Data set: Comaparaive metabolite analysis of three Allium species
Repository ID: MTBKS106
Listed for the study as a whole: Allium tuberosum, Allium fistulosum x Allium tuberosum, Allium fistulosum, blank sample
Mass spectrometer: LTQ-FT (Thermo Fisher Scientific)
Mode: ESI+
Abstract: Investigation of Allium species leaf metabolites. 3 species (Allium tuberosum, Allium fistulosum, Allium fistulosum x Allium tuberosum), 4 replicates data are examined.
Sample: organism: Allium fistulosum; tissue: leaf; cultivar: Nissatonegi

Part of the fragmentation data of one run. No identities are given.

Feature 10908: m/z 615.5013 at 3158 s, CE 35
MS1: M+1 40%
{"moz": [317.3698, 325.1708, 333.3115, 335.4007, 337.3973, 339.3223, 343.4160, 385.4398, 431.4498, 449.4701, 475.4364, 477.5024, 485.3126, 489.3455, 491.4495, 503.3677, 505.3827, 513.4149, 517.4254, 519.5102, 523.4261, 531.4899, 541.5377, 545.4954, 557.5482, 559.4647, 579.4243, 597.4100], "intensity": [4, 3, 3, 5, 8, 5, 3, 3, 4, 4, 5, 3, 3, 5, 4, 8, 15, 4, 8, 3, 36, 10, 15, 6, 5, 6, 5, 100]}

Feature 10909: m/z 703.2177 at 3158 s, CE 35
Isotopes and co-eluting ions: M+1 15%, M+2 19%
{"moz": [207.0816, 222.9979, 251.1129, 252.0309, 267.0766, 268.0599, 281.1214, 282.1591, 296.9554, 297.9358, 314.8903, 325.1504, 326.0283, 341.0598, 341.9506, 355.0448, 356.0524, 370.4161, 371.0720, 372.0641, 428.9429, 429.9728, 444.9954, 445.9905, 503.1787, 518.8618, 519.9607, 533.4019, 593.3834, 650.3676, 651.6305, 653.9412, 666.2388, 667.5391, 684.3414, 685.3139], "intensity": [13, 23, 9, 5, 20, 10, 21, 20, 23, 11, 10, 8, 7, 45, 13, 44, 29, 6, 62, 26, 85, 82, 95, 72, 10, 11, 9, 7, 6, 7, 7, 6, 38, 100, 10, 44]}

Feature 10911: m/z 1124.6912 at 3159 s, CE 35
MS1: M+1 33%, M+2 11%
{"moz": [994.5938, 995.6223, 1037.7014, 1038.7305, 1065.7258, 1066.6511, 1067.6553, 1096.6274, 1105.6562, 1106.6543], "intensity": [4, 6, 3, 4, 56, 100, 6, 3, 13, 26]}

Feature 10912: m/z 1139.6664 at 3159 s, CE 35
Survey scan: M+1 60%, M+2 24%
{"moz": [1010.4937, 1053.6222, 1081.6135, 1082.6134, 1121.6111], "intensity": [3, 3, 100, 8, 40]}

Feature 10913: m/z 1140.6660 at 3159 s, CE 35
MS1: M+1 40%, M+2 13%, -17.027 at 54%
{"moz": [1010.5623, 1011.6758, 1081.6654, 1082.6013, 1111.5901, 1121.6260, 1122.6145], "intensity": [4, 3, 100, 68, 3, 39, 28]}

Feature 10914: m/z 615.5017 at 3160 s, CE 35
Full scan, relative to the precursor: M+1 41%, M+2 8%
{"moz": [241.2702, 261.2147, 311.2127, 315.3236, 317.3419, 333.3989, 335.3318, 337.3273, 339.2542, 343.2770, 351.2427, 353.3168, 357.2618, 371.4025, 375.2800, 403.4081, 421.3611, 435.4338, 449.3674, 463.4852, 475.3720, 477.4696, 489.4726, 491.3476, 503.4299, 505.3878, 517.5381, 523.4777, 531.3745, 541.4262, 545.3632, 557.5546, 559.5184, 579.4047, 596.9567, 597.5773], "intensity": [3, 4, 3, 3, 4, 4, 10, 8, 6, 4, 3, 3, 5, 4, 3, 5, 3, 4, 3, 4, 4, 5, 6, 7, 10, 15, 6, 36, 8, 20, 5, 4, 6, 5, 7, 100]}

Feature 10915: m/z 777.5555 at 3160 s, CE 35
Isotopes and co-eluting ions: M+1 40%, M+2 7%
{"moz": [222.9760, 249.0861, 265.0435, 266.2169, 267.2805, 281.1742, 282.1547, 297.0015, 297.9537, 325.0880, 341.0482, 342.1039, 355.1382, 356.1536, 370.9361, 371.8945, 388.8329, 389.8349, 429.1221, 429.9976, 445.1152, 446.0287, 481.6713, 490.0535, 502.7034, 503.7849, 518.7535, 519.8983, 591.9691, 615.5718, 681.2357, 740.7905, 741.6303, 759.2913], "intensity": [4, 4, 9, 4, 13, 55, 34, 8, 7, 10, 16, 14, 19, 20, 19, 23, 4, 6, 27, 30, 15, 34, 3, 3, 33, 54, 6, 8, 5, 26, 5, 24, 100, 20]}

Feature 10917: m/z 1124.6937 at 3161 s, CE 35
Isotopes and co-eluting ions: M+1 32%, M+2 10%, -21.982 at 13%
{"moz": [994.6184, 995.5897, 1038.6948, 1065.6498, 1066.6248, 1067.7102, 1096.7069, 1105.6616, 1106.6469], "intensity": [4, 7, 4, 51, 100, 6, 4, 12, 26]}

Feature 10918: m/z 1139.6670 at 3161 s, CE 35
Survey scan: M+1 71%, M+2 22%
{"moz": [1010.6177, 1081.6217, 1082.6267, 1121.6094], "intensity": [4, 100, 6, 36]}

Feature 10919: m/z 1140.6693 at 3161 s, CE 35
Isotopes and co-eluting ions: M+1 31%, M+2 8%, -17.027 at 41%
{"moz": [1010.5408, 1011.5710, 1054.6149, 1081.5458, 1082.5869, 1083.6780, 1111.6798, 1121.6035, 1122.6102], "intensity": [4, 3, 3, 100, 93, 3, 3, 39, 36]}

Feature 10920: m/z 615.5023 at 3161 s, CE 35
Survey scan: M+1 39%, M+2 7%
{"moz": [241.1193, 261.2706, 297.3708, 303.2188, 315.2935, 317.3626, 333.2953, 335.3134, 337.3177, 339.3431, 343.3824, 361.3479, 393.2626, 399.3411, 403.4239, 407.3105, 415.3209, 417.4453, 421.3367, 431.3936, 463.3715, 489.4818, 491.4047, 499.5485, 503.3989, 505.5244, 517.4852, 523.4999, 531.4176, 541.5378, 545.4474, 557.5098, 559.4341, 579.4488, 596.9218, 597.5477], "intensity": [4, 4, 4, 4, 3, 6, 5, 8, 8, 6, 3, 4, 3, 3, 4, 4, 4, 4, 3, 4, 4, 5, 7, 3, 10, 14, 7, 44, 10, 18, 6, 7, 6, 4, 7, 100]}

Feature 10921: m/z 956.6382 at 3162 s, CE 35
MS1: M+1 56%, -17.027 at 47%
{"moz": [476.2688, 503.3428, 505.1072, 520.5318, 537.5930, 541.3573, 545.5808, 573.6138, 578.9833, 593.2418, 597.5170, 615.5787, 652.7711, 659.2345, 668.1339, 669.3457, 703.4645, 711.8900, 758.8919, 775.9093, 891.0390, 895.6528, 896.5180, 899.7379, 904.8670, 906.5122, 909.8564, 914.6174, 921.7980, 938.4655], "intensity": [4, 5, 5, 3, 3, 6, 3, 6, 5, 9, 6, 100, 6, 15, 6, 5, 6, 4, 6, 9, 6, 5, 9, 6, 4, 5, 3, 13, 7, 10]}

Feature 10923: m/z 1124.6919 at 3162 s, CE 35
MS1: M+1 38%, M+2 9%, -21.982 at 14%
{"moz": [994.6143, 995.6443, 1038.6436, 1065.8073, 1066.6693, 1067.7881, 1096.6074, 1105.6520, 1106.6211], "intensity": [5, 9, 5, 89, 100, 5, 5, 15, 32]}

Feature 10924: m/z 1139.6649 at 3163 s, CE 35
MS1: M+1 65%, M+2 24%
{"moz": [1010.4971, 1081.6044, 1082.6621, 1121.6061], "intensity": [3, 100, 10, 39]}

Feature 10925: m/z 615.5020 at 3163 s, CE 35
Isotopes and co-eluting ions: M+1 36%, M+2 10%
{"moz": [255.3140, 259.2637, 261.3087, 311.2491, 315.2100, 317.3254, 333.3275, 335.3519, 337.4117, 339.3459, 343.4149, 375.3148, 403.3777, 407.2593, 413.4190, 415.2466, 417.3804, 435.4938, 449.3803, 461.3950, 463.3774, 477.4019, 487.4586, 489.4515, 491.3895, 503.4398, 505.3992, 517.4091, 523.5342, 531.5015, 541.3885, 545.4200, 557.5353, 559.4271, 579.4707, 597.4637], "intensity": [3, 3, 6, 5, 3, 4, 5, 8, 8, 7, 4, 5, 4, 4, 3, 4, 4, 3, 5, 4, 4, 4, 3, 8, 5, 7, 12, 8, 42, 11, 20, 4, 4, 8, 6, 100]}

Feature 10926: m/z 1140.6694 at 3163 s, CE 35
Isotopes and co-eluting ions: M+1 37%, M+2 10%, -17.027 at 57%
{"moz": [1010.5770, 1011.5992, 1081.6182, 1082.6262, 1083.5846, 1112.6777, 1121.6719, 1122.6467], "intensity": [4, 3, 72, 100, 7, 3, 29, 36]}

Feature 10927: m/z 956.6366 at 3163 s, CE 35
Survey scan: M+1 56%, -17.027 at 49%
{"moz": [317.3653, 335.3988, 336.3077, 337.1750, 341.1667, 343.1908, 477.5263, 503.2678, 521.3934, 573.7245, 597.6910, 609.6725, 611.4663, 615.4056, 629.3309, 662.4443, 675.5242, 699.6428, 718.1675, 806.9979, 843.4957, 856.3187, 864.4359, 895.8721, 896.6060, 897.7953, 910.4269, 924.6483, 937.7308, 938.7795], "intensity": [6, 5, 4, 6, 7, 4, 5, 6, 3, 3, 6, 6, 4, 100, 5, 7, 3, 7, 5, 4, 3, 6, 5, 7, 4, 8, 7, 3, 6, 3]}

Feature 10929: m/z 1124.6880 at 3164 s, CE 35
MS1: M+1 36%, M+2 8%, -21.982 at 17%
{"moz": [994.5753, 995.6005, 1038.7196, 1065.6381, 1066.6215, 1067.6952, 1096.6284, 1105.6211, 1106.6204], "intensity": [5, 8, 4, 49, 100, 5, 4, 12, 25]}

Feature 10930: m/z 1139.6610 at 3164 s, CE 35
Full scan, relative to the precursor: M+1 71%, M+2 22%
{"moz": [1010.5020, 1053.7063, 1081.5864, 1082.5934, 1121.5927, 1122.7092], "intensity": [3, 4, 100, 7, 33, 4]}

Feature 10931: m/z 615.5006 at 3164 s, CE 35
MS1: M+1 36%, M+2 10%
{"moz": [259.2505, 261.2326, 283.2780, 317.3175, 329.3156, 331.3371, 333.3967, 335.2437, 337.3715, 339.4011, 357.3308, 393.3555, 399.4833, 403.3350, 417.2896, 421.4130, 433.2926, 453.3853, 461.3094, 473.4077, 475.4944, 477.4246, 489.4494, 491.3944, 503.4255, 505.4816, 517.3900, 519.5223, 523.5085, 531.4010, 541.5483, 545.5020, 557.3739, 559.4786, 579.4334, 597.5552], "intensity": [3, 5, 3, 5, 5, 4, 5, 8, 11, 6, 5, 4, 5, 5, 4, 3, 3, 4, 4, 3, 4, 4, 6, 6, 8, 14, 9, 4, 33, 11, 17, 7, 4, 8, 3, 100]}

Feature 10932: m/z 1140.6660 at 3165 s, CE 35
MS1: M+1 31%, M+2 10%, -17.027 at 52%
{"moz": [1010.5576, 1011.5541, 1081.6384, 1082.6132, 1083.5941, 1121.6030, 1122.5981], "intensity": [3, 3, 76, 100, 4, 29, 43]}

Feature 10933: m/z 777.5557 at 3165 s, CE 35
{"moz": [249.0042, 249.9023, 265.1235, 266.2535, 267.3070, 268.2811, 281.1186, 282.1335, 297.0781, 298.2282, 326.1341, 341.1601, 342.1320, 355.0699, 356.0820, 371.0040, 371.9296, 415.6694, 428.9011, 430.0776, 444.9139, 446.1001, 489.2327, 502.7924, 503.8599, 519.0219, 519.8362, 614.8642, 615.5677, 727.5548, 735.5170, 740.3515, 740.9670, 741.6528, 759.0685, 759.8440], "intensity": [4, 4, 8, 4, 10, 4, 59, 44, 8, 9, 4, 14, 11, 17, 26, 37, 25, 4, 26, 23, 21, 28, 6, 25, 69, 7, 12, 7, 11, 4, 3, 20, 13, 100, 15, 3]}

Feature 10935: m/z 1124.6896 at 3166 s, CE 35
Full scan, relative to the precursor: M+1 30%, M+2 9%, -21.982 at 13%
{"moz": [994.5573, 995.6697, 1038.6438, 1065.5981, 1066.6117, 1067.7097, 1095.6284, 1096.6960, 1105.6553, 1106.6626], "intensity": [6, 7, 3, 73, 100, 5, 3, 4, 18, 24]}

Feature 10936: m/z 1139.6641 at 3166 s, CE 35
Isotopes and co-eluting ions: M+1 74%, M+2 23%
{"moz": [1010.4739, 1053.6472, 1081.5767, 1082.6705, 1121.5967], "intensity": [4, 3, 100, 6, 38]}

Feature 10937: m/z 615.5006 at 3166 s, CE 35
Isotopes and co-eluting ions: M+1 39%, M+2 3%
{"moz": [243.2477, 317.3832, 323.2372, 333.2285, 335.3282, 337.3062, 339.1927, 343.3337, 347.2465, 353.3012, 357.3477, 359.3255, 375.2025, 389.3267, 403.3585, 417.3237, 431.3942, 435.4611, 449.3187, 475.4996, 477.4104, 489.4278, 491.4208, 503.4378, 505.3837, 517.4614, 523.5379, 531.4064, 541.4316, 545.3716, 557.5210, 559.4345, 579.4534, 597.4768], "intensity": [4, 6, 3, 4, 5, 9, 6, 5, 3, 3, 4, 3, 4, 4, 3, 3, 3, 4, 4, 6, 6, 9, 8, 6, 11, 9, 31, 7, 21, 6, 5, 6, 5, 100]}

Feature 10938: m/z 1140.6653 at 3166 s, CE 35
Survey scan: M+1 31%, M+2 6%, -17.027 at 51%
{"moz": [1010.5776, 1054.6255, 1081.6257, 1082.6302, 1083.6511, 1121.6617, 1122.6255], "intensity": [4, 3, 100, 81, 4, 42, 34]}

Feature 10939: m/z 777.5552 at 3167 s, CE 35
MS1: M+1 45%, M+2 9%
{"moz": [223.1774, 249.0293, 250.9874, 266.1579, 267.1154, 268.1980, 281.0884, 282.1102, 296.8044, 297.9806, 325.3076, 326.0902, 341.1964, 342.0790, 355.1053, 356.0721, 363.4320, 370.9727, 372.0499, 388.0416, 429.0216, 430.0854, 444.9684, 445.8519, 489.8342, 502.8579, 503.9670, 518.8708, 519.9147, 597.8998, 615.5547, 645.9575, 725.1623, 741.0892, 741.7963, 758.9892], "intensity": [6, 8, 5, 5, 27, 7, 67, 35, 12, 9, 7, 5, 13, 17, 26, 17, 5, 33, 27, 6, 42, 52, 7, 20, 6, 37, 69, 13, 23, 7, 42, 5, 5, 99, 100, 19]}

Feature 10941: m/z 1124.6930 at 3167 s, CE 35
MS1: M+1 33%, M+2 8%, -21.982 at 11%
{"moz": [995.5547, 1038.6265, 1065.7615, 1066.6593, 1067.6104, 1096.7229, 1105.6560, 1106.6761], "intensity": [6, 4, 40, 100, 8, 4, 7, 25]}

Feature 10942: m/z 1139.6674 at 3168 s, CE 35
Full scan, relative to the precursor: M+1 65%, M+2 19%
{"moz": [1010.5773, 1081.6052, 1082.7092, 1121.6165, 1122.7383], "intensity": [4, 100, 7, 41, 4]}

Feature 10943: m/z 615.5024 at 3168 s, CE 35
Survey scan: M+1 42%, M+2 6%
{"moz": [241.1842, 243.1581, 259.2105, 261.1665, 271.2703, 303.3596, 315.2484, 331.3768, 335.2811, 337.3858, 339.2156, 351.3687, 371.4124, 385.2739, 389.3268, 417.3232, 421.3303, 431.2889, 459.3671, 461.4578, 475.3642, 477.4244, 487.5584, 489.5059, 491.4045, 503.4656, 505.5490, 517.4172, 523.5018, 531.4750, 541.4760, 545.4487, 557.4528, 559.5328, 579.3890, 597.4686], "intensity": [4, 4, 4, 3, 3, 4, 4, 3, 7, 9, 5, 4, 4, 4, 4, 4, 4, 3, 3, 3, 5, 5, 3, 6, 6, 10, 16, 7, 39, 10, 23, 6, 6, 6, 8, 100]}
